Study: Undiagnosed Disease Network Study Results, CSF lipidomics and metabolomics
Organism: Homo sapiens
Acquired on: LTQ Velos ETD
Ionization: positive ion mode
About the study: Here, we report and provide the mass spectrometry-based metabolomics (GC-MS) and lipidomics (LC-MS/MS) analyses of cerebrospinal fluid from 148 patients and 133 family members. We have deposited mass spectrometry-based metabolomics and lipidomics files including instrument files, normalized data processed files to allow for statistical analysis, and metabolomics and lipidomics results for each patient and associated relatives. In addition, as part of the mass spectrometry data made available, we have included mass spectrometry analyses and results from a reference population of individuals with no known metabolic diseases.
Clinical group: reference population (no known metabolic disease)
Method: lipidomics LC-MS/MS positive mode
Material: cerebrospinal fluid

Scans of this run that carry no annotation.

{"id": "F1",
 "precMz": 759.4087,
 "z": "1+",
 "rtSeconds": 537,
 "mz_values": [401.2088,227.0679,575.3509,245.0941,363.1725,691.3157,241.0618,127.0156,701.3519,197.0573,419.2371,557.1837,371.1965,301.1579,283.2579,380.6904,622.6265,513.3074,243.7786,704.7153,347.1121,431.6873],
 "intensity_values": [1000,586,405,220,204,182,163,150,110,101,73,61,49,42,38,38,37,36,36,32,32,32]}

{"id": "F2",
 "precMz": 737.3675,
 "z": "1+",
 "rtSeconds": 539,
 "mz_values": [613.2686,669.3314,369.1824,557.2070,313.1198,195.0419,546.2582,547.2642,181.0258,283.1091,301.2108,501.1431,339.1721],
 "intensity_values": [1000,586,458,404,156,155,149,69,54,52,32,26,24]}

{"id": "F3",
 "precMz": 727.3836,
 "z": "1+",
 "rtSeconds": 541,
 "mz_values": [669.4283,668.5002,709.5253,664.2433,613.5063,707.6284,691.5016,591.2443,708.6091,695.3090,643.4730,543.3429,710.5872],
 "intensity_values": [1000,61,46,44,39,37,34,27,26,22,22,22,21]}

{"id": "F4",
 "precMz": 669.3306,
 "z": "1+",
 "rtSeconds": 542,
 "mz_values": [369.1825,613.2689,557.2067,669.3311,313.1198,195.0417,181.0260,283.1092,245.0939,501.1436,363.1721,227.0473,339.1721,383.1985,189.0313,353.1876],
 "intensity_values": [1000,986,664,424,319,308,183,123,78,56,40,34,33,30,30,24]}

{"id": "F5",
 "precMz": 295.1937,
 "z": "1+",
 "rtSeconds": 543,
 "mz_values": [277.2353,263.1739,235.0684,278.2334,259.2474,221.1639,137.1268,245.2524,156.9535,249.0257,125.1485,83.1186,197.0981,251.1240,114.9244,211.0901,265.1769,95.0741,184.9462,123.1182,224.0919,237.1375],
 "intensity_values": [1000,597,372,315,280,160,159,149,98,90,90,86,85,79,77,73,70,69,65,52,45,44]}

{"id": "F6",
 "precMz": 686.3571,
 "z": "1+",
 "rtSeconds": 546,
 "mz_values": [669.4427,627.4401,626.6093,668.4908,431.1440,628.3771,650.3105,601.1180,625.5817,648.2213,629.2703,443.6666],
 "intensity_values": [1000,116,64,60,41,35,27,25,25,23,22,21]}

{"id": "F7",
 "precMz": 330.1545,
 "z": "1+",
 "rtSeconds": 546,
 "mz_values": [186.0712,312.3036,270.2809,313.1705,311.2788,258.1891,283.3427,145.1522,207.1731,256.2831,292.9249,287.9061,294.1715,301.3125,237.2473,201.1564,73.0641,295.2829,245.0427,285.2499,273.1909,282.3151],
 "intensity_values": [1000,809,711,529,503,323,318,313,269,256,126,117,94,89,82,77,74,64,63,57,56,50]}

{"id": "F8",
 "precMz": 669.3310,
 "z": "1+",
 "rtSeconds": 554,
 "mz_values": [613.2017,369.1986,385.1793,557.1497,613.8574],
 "intensity_values": [1000,221,144,69,23]}

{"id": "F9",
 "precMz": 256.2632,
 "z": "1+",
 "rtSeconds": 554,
 "mz_values": [88.0868,238.0461,220.2016,116.1422,239.2236,69.0172,97.1306,163.1267,158.1913,184.1414,221.2386,100.0726,226.2136,74.0214,164.0631,125.0002,203.1728],
 "intensity_values": [1000,536,364,312,236,120,113,102,100,79,77,74,59,57,56,39,39]}

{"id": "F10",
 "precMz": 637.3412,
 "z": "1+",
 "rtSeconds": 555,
 "mz_values": [637.3422,353.1880,581.2826,525.2207,165.0312,297.1253,241.0627,393.0867,525.1508,229.0991,239.0836],
 "intensity_values": [1000,993,984,254,142,124,73,27,27,25,21]}

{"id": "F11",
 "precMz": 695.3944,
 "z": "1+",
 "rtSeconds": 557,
 "mz_values": [637.3412,581.2798,353.1877,695.3934,184.0736],
 "intensity_values": [1000,402,196,160,60]}

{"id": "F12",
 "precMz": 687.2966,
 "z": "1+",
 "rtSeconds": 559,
 "mz_values": [631.2349,575.1724,387.1488,331.0863,198.9922,687.2977,519.1100,239.0468,275.0237],
 "intensity_values": [1000,827,699,271,217,216,162,28,21]}

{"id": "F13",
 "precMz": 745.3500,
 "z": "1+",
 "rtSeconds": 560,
 "mz_values": [702.4924,727.4827,701.4207,728.4116,726.4692,686.5225,685.6513,687.2068,689.3790,678.3223,710.4299,489.1949,670.5339,640.5347,660.5500,679.0281,184.0566,599.7298,602.4748,708.5586,681.5230,707.2440],
 "intensity_values": [1000,553,408,304,281,119,105,88,77,74,69,67,63,61,61,58,54,52,46,45,44,44]}

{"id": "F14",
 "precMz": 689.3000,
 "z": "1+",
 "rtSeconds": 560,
 "mz_values": [633.2339,577.1713,389.1464,689.2968,632.2383,333.0834,576.1758,200.9891,388.1523,521.1082,387.1490,198.9922,332.0898,575.1733,331.0863,520.1140,631.2332,239.0472,147.1169],
 "intensity_values": [1000,764,586,243,221,205,178,167,141,135,98,69,47,47,46,32,25,24,21]}

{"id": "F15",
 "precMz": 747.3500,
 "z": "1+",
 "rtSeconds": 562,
 "mz_values": [729.5515,688.3500,730.4666,704.6553,687.3286,689.2883,711.0818,663.1127,702.4673,547.2991,711.8177,229.7799,630.0006,696.4999,739.6246,413.1180,717.2947,668.5421,627.5556,690.1116,703.6314,661.9590],
 "intensity_values": [1000,546,433,423,336,321,313,218,192,191,186,179,166,150,123,104,102,97,93,86,86,79]}

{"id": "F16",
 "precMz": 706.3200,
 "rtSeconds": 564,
 "mz_values": [184.0726,575.1564,505.1693,617.3082,197.7689,668.4553,213.2236,471.7844,506.8144,193.1805,625.0630],
 "intensity_values": [1000,260,232,207,199,193,186,181,179,171,157]}

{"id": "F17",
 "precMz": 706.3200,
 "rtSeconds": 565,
 "mz_values": [689.2626,633.1338,647.7697,688.0854,646.1635,577.2164,407.0613,648.4826,649.3976,621.0510,650.2665,184.1082,670.8731],
 "intensity_values": [1000,58,56,43,43,38,37,33,27,26,25,21,21]}

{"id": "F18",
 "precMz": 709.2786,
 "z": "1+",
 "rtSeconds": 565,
 "mz_values": [709.2804,651.3220,463.1645,659.2880],
 "intensity_values": [1000,248,18,7]}

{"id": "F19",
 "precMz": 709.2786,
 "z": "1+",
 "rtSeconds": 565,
 "mz_values": [651.3804,659.4279,652.4257,678.4958],
 "intensity_values": [1000,105,78,26]}

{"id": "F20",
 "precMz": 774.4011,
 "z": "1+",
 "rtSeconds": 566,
 "mz_values": [774.4122,716.4108,460.1946,756.2034,714.1402,459.1121,738.3925,757.5778,580.1105,715.5954,688.9164,687.4497,701.5690,689.9283,730.3411,731.8826,642.3165,742.3783,718.2957,711.5306,756.9675,406.1613],
 "intensity_values": [1000,826,706,447,325,297,281,229,184,180,167,167,150,147,127,105,103,100,92,91,89,87]}

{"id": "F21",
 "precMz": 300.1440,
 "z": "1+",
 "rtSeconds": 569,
 "mz_values": [283.2553,300.1468],
 "intensity_values": [1000,184]}

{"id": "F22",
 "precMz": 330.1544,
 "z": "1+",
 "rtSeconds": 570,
 "mz_values": [186.0482,270.2477,312.2910,268.2565,311.2403,207.2095,313.1599,272.2357,145.0703,258.0897,294.2377,269.3147,256.1919,274.2584,271.1353,287.7761,255.1275,245.1117,254.2882,213.1342,288.7205,272.9325],
 "intensity_values": [1000,727,702,701,509,482,394,318,254,239,235,160,150,148,137,117,112,93,88,78,72,70]}

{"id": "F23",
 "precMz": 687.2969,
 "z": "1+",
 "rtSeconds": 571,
 "mz_values": [631.2347,575.1722,387.1487,331.0861,687.2972,198.9922,519.1099,239.0466,275.0230],
 "intensity_values": [1000,804,667,268,223,212,156,28,22]}

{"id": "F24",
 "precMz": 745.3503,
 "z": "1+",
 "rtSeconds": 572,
 "mz_values": [727.5551,728.6097,685.2582,726.8993,660.4019,687.3043,686.4745,709.2985,707.3345,629.2195,659.3038,415.0792,710.0063,701.1970,313.2083,503.3864,683.5809,731.6325,682.0781,653.2264,560.1844,561.5366],
 "intensity_values": [1000,644,302,188,185,177,161,102,79,76,70,61,57,53,52,52,48,41,39,38,36,36]}

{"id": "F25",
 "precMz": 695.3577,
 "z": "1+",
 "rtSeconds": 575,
 "mz_values": [184.0693,637.2589,677.4721,185.0656,457.0657,659.2729,621.2838,635.3010,676.7338,364.7731,657.2484,639.3632,610.8629,632.3891,665.8129,577.3095,528.8088,361.0262,634.4872,636.0475,482.3253,651.3452],
 "intensity_values": [1000,426,288,231,206,189,138,130,117,93,81,77,64,61,57,52,52,51,51,50,48,47]}

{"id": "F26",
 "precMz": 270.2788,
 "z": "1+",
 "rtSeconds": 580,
 "mz_values": [228.0910,252.1833,253.1629,212.2401,234.2509,210.0331,97.1114,228.9860,210.9942,206.2467,194.1672,185.0201,106.1087,215.2059],
 "intensity_values": [1000,290,91,53,44,39,37,34,31,30,28,28,25,20]}

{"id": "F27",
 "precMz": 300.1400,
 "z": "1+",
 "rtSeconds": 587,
 "mz_values": [283.2680,282.2704,240.1666,241.0406,168.0079,106.1198,257.3073,256.1095,212.1830,264.1271,242.1027,214.1897,232.2126,204.1136,215.0294,251.1483,258.7596,229.1822,270.1808,207.1899,200.1803],
 "intensity_values": [1000,216,125,85,74,61,58,57,53,46,41,38,37,33,33,28,28,23,22,21,21]}

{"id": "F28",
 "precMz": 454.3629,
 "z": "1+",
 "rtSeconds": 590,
 "mz_values": [436.3165,244.2088,437.2629,418.0776,267.2566,312.2292,394.3048,395.2754,412.7337,396.2300,368.9969,340.4196,445.8667,226.2256,198.2046,381.2681,396.9724,209.0784,408.3213,228.2210,366.4029,386.2784],
 "intensity_values": [1000,981,848,483,352,342,277,253,229,221,219,199,174,158,155,142,137,133,133,117,116,103]}

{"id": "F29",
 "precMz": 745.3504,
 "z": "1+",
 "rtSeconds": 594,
 "mz_values": [631.2348,687.2968,387.1473,575.1744,632.2405,688.2996,133.0857,184.0745,210.8523,706.2888,576.1718,212.1832,565.6437,147.1545,430.7547,221.8643,105.8817,464.3511,94.9379,270.6982,457.8511,281.7394],
 "intensity_values": [1000,765,270,265,184,171,147,53,43,43,41,40,39,38,37,36,34,34,33,33,32,32]}

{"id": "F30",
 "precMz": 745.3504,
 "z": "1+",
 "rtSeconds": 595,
 "mz_values": [687.3137,727.5800,728.6585],
 "intensity_values": [1000,221,147]}

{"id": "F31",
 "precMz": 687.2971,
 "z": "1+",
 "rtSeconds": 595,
 "mz_values": [631.2367,575.1739,387.1497,331.0872,198.9927,632.2405,687.2995,576.1771,519.1113,388.1530,633.2360,577.1722,389.1469,332.0906,239.0476,520.1143,245.0945,147.1173,275.0244],
 "intensity_values": [1000,830,788,308,275,263,225,187,170,119,82,64,51,35,33,31,25,25,24]}

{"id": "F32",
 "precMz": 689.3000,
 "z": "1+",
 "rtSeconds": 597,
 "mz_values": [633.2338,577.1711,389.1462,632.2382,689.2966,576.1756,333.0833,200.9891,388.1522,521.1080,387.1487,198.9922,331.0863,575.1727,332.0898,520.1138,631.2344,239.0466,147.1167],
 "intensity_values": [1000,760,577,249,226,202,196,154,140,133,109,78,50,50,46,33,27,25,22]}

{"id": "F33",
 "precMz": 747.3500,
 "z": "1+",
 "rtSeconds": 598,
 "mz_values": [689.3237,688.2812,687.3100,690.4914],
 "intensity_values": [1000,455,220,21]}

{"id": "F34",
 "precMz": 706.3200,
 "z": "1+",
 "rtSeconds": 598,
 "mz_values": [633.2343,689.2970,577.1725,389.1469,184.0728,333.0793,502.4445,332.0953,699.1713,437.4225,213.1351,390.7219,572.3250,415.8870,107.1012,432.3004,262.7983,272.2823,95.0921,97.0225,487.8074,385.0898],
 "intensity_values": [1000,537,481,300,178,101,72,68,68,64,64,63,63,60,60,58,55,55,53,52,51,45]}

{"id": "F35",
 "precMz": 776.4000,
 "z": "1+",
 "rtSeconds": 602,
 "mz_values": [689.2720,687.4033,688.5110,759.5557,738.1541,673.1490,716.0795,700.2122,758.4825,686.7536,690.1157],
 "intensity_values": [1000,138,122,63,46,44,39,37,26,26,23]}

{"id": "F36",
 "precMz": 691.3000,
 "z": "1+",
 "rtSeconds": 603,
 "mz_values": [634.2363,635.2396,578.1740,390.1493,579.1761,389.1463,691.3052,200.9891,391.1520,577.1710,334.0868,333.0833,522.1109,633.2329,523.1135,201.9926,335.0891,521.1086,388.1525,239.0471,147.1169,240.0510],
 "intensity_values": [1000,934,832,634,621,457,331,286,243,221,211,193,151,122,86,77,62,62,39,32,22,21]}

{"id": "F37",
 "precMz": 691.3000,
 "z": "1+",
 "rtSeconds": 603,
 "mz_values": [634.2776,635.1245,633.3657,578.1371,579.1212],
 "intensity_values": [1000,424,149,48,23]}

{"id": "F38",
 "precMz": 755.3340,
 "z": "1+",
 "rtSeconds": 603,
 "mz_values": [631.2350,687.2976,575.1726,387.1489,331.0867,519.1103,198.9923,643.0960,369.1834],
 "intensity_values": [1000,542,380,322,66,49,46,25,24]}

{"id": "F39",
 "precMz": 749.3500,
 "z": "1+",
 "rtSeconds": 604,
 "mz_values": [690.3079,689.3179,691.2825,688.4620,687.3142],
 "intensity_values": [1000,563,281,48,23]}

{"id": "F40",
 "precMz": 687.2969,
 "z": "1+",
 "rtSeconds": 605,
 "mz_values": [631.2352,575.1726,387.1489,331.0864,687.2980,198.9923,519.1104,239.0469],
 "intensity_values": [1000,772,666,230,227,184,144,22]}

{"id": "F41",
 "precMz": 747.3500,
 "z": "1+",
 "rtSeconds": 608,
 "mz_values": [689.3091,688.3236,687.4160,728.6157,615.0883,690.3221,739.2470,729.5845],
 "intensity_values": [1000,347,127,30,30,27,25,22]}

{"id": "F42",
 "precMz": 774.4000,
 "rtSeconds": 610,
 "mz_values": [687.2740,756.5125,716.2627,689.0872,738.3046,714.1465,757.5943,736.4306,754.7207,697.5684,677.3070,506.9374,644.1072,750.2805,735.0181,731.2175,751.0312,724.5005,255.1952,717.4160,729.9722,689.7047],
 "intensity_values": [1000,165,164,127,98,81,67,55,46,46,39,34,28,27,25,25,24,22,22,22,21,21]}

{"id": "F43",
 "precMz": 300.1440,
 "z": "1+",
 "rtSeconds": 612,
 "mz_values": [283.2506,282.0820,240.0300,241.8895,258.2876,215.1104,155.1124,265.0910,201.1938,245.0887,264.1939,96.1112,256.1251,108.1063,160.1573,268.2982,270.2154,139.1670,228.2315,212.0905,107.0718,199.1737],
 "intensity_values": [1000,611,186,154,78,69,68,52,46,46,45,44,44,42,37,34,31,31,30,25,24,24]}

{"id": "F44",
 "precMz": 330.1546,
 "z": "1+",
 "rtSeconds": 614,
 "mz_values": [186.0099,270.2833,312.1675,207.1253,268.3322,311.2657,258.1615,145.1520,272.1097,313.1167,293.9929,271.0416,255.2184,273.1636,256.1902,187.0732,73.0690,220.2291,169.0783,295.1196,262.1021,219.0721],
 "intensity_values": [1000,731,671,608,596,423,332,309,289,231,198,179,171,158,130,118,118,98,86,81,79,76]}

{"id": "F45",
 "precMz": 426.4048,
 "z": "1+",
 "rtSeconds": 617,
 "mz_values": [409.2997,426.4002,408.2343,239.2328,365.9702,340.8754,367.1358,368.2171,342.1423,410.1224,369.0103,380.2672,238.1660,384.3404,390.2145,370.2451,315.1075,318.2222,313.2470,345.1892,394.3138,237.2070],
 "intensity_values": [1000,216,164,91,79,72,72,68,64,60,52,52,47,39,36,32,30,30,29,28,26,23]}

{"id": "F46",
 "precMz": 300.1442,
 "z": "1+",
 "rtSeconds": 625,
 "mz_values": [283.1607,281.8307,258.9171,244.2393,129.1232,270.1695,170.0491,108.0786,241.1372,265.1623,212.2565,257.0455,264.2589,232.2731,236.2378,225.0855,285.3472,98.1134,216.1528,100.1175,145.0777,154.0601],
 "intensity_values": [1000,566,120,98,92,88,71,69,68,67,62,59,51,48,43,42,41,39,36,35,34,33]}

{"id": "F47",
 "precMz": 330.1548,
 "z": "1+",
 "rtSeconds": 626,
 "mz_values": [270.1338,312.2855,186.1448,268.2397,311.2680,145.1183,207.1233,258.2107,272.2379,313.2942,187.1366,271.0934,130.0687,288.9847,269.0514,255.2546,213.2431,261.0525,287.3232,212.2397,238.2367,217.0758],
 "intensity_values": [1000,919,857,562,428,421,401,334,257,237,190,173,131,120,113,110,106,105,104,104,103,102]}

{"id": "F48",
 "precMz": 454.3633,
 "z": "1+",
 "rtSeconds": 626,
 "mz_values": [186.0577,164.9213,133.0861,291.0307,90.9145,245.1067,321.0710,344.0667,91.1054,127.9477,100.0628],
 "intensity_values": [1000,497,491,355,354,343,340,321,294,290,278]}

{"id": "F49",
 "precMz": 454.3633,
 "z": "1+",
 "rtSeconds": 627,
 "mz_values": [437.3701,436.1823,395.1882,394.1693,396.1771,397.1501,445.7240,369.1075,362.4213,370.0739,418.1787,258.0106,413.2533,412.1707,410.9574,338.8909,323.2713,341.6714,418.9321,381.2692,354.7748,416.2739],
 "intensity_values": [1000,903,470,390,371,351,285,227,182,156,149,137,130,120,117,116,110,109,108,100,94,93]}

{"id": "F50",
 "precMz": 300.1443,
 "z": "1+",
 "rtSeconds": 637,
 "mz_values": [283.2083,282.0750,240.1853,242.1164,256.2396,269.3179,174.1530,145.1817,161.1777,254.1856,246.2195,219.1779,199.0237,160.1527,159.1877,264.2090,200.2083,258.1834,181.1059,240.9342,186.2023,258.9325],
 "intensity_values": [1000,327,191,110,104,100,80,75,75,66,65,62,61,51,50,49,47,45,39,39,36,33]}

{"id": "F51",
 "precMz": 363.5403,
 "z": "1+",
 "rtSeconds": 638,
 "mz_values": [90.1262,149.0234,308.7928,136.9870,345.2993,277.0085,93.0169,129.9672,213.0747],
 "intensity_values": [1000,536,476,457,457,453,434,426,418]}

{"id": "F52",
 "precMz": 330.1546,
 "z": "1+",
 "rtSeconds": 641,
 "mz_values": [298.2537,88.0948,186.0435,297.3220,312.2570,270.1729,268.2383],
 "intensity_values": [1000,504,71,61,46,41,37]}

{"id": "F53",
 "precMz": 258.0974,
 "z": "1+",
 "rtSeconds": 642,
 "mz_values": [240.1423,241.2000,223.1909,200.0611,155.0858,239.1142,226.0917,184.0547,133.1391,123.0773,217.0534,137.0060,183.1955,167.8706,185.9576,185.1593,198.1497,197.1399,199.0243,212.1215,122.0150,213.8297],
 "intensity_values": [1000,880,234,179,158,150,145,133,125,102,101,98,82,80,77,77,61,57,54,53,38,38]}

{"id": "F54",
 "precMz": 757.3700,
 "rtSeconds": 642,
 "mz_values": [725.3399,457.2172,357.1647,757.3666,669.2770,701.3041,425.1907,301.1018,295.1094,287.0863,269.0606],
 "intensity_values": [1000,435,285,234,203,137,67,39,38,32,25]}

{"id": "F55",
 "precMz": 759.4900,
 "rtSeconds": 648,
 "mz_values": [401.2091,727.3411,701.3590,374.2060,219.1735,700.9166,505.2286,184.0740,506.2404,726.3414,699.9162,459.2129,375.2127,426.2948,385.2756,120.9662,458.2165,427.1280,299.8488,356.2059,151.8186,105.0354],
 "intensity_values": [1000,463,337,282,258,232,187,171,149,125,119,116,115,107,106,103,100,91,90,89,88,82]}

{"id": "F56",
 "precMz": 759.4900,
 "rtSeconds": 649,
 "mz_values": [701.2900,699.9526,727.3823,505.2897,506.2603,702.3339,699.2177,741.5762,703.3342,630.3651,740.6215,219.2293,742.6576,432.2765,374.2236],
 "intensity_values": [1000,141,102,88,59,54,52,52,50,41,28,28,28,27,25]}

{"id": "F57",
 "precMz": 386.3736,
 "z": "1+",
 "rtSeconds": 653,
 "mz_values": [350.3994,368.3182,369.2330,351.3537,382.2372,344.3648,331.2134,354.8569,326.2050,328.2521,222.1667,255.2174,96.0833,130.0212,203.8365,256.1973,359.3579,309.1427,200.1007,122.0864,214.1289,92.0900],
 "intensity_values": [1000,669,614,382,209,177,138,118,113,101,87,79,72,71,70,70,68,65,63,52,51,50]}

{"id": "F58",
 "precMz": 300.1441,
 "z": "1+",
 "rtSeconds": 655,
 "mz_values": [283.1292,282.2984,240.0349,281.2999,243.0344,256.2642,226.2115,244.1985,148.1034,106.0649,237.1132,257.2362,228.2226,137.0277,81.0827,160.1201,283.7638,180.8487,245.0318,217.2748,227.2334,259.2718],
 "intensity_values": [1000,791,363,190,167,157,152,150,141,126,98,88,88,83,81,81,73,59,56,55,44,44]}

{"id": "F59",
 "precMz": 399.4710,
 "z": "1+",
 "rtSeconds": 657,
 "mz_values": [213.0547,358.4446,115.0725,199.0731,146.0927,296.2942,376.4569,214.0581,101.0961,339.2920,299.1614,143.0108,321.2300,172.8266,306.2421,140.0854],
 "intensity_values": [1000,905,686,586,239,197,128,115,114,106,104,100,90,86,85,76]}

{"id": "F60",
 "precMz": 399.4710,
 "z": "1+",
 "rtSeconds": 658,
 "mz_values": [358.3737,299.1149,381.2096,199.0167,376.3395,296.2928,255.1636,353.3463,115.1243,382.1127,341.3460,343.1102,359.2429,339.2870],
 "intensity_values": [1000,438,101,88,68,41,40,37,32,31,24,24,20,20]}

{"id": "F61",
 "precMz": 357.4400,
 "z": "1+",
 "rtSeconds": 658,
 "mz_values": [357.4393,356.4331,357.1465,356.2922,357.3039,356.3515,357.3498,357.3286,357.2699,357.3680],
 "intensity_values": [1000,126,52,25,12,12,7,6,6,6]}

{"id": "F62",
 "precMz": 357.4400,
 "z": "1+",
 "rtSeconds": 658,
 "mz_values": [339.2968,311.3551,255.2317,245.2825,301.0452,298.9582,313.1950,125.1239,325.2720,90.1107,267.2998,171.1391,327.1713,321.2841,279.2761,269.2262],
 "intensity_values": [1000,882,402,161,123,102,98,75,68,68,61,61,59,55,55,54]}

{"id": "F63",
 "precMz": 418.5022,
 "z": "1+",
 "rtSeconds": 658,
 "mz_values": [376.4562,377.4594,357.4383,98.9753,375.4457],
 "intensity_values": [1000,319,127,63,22]}
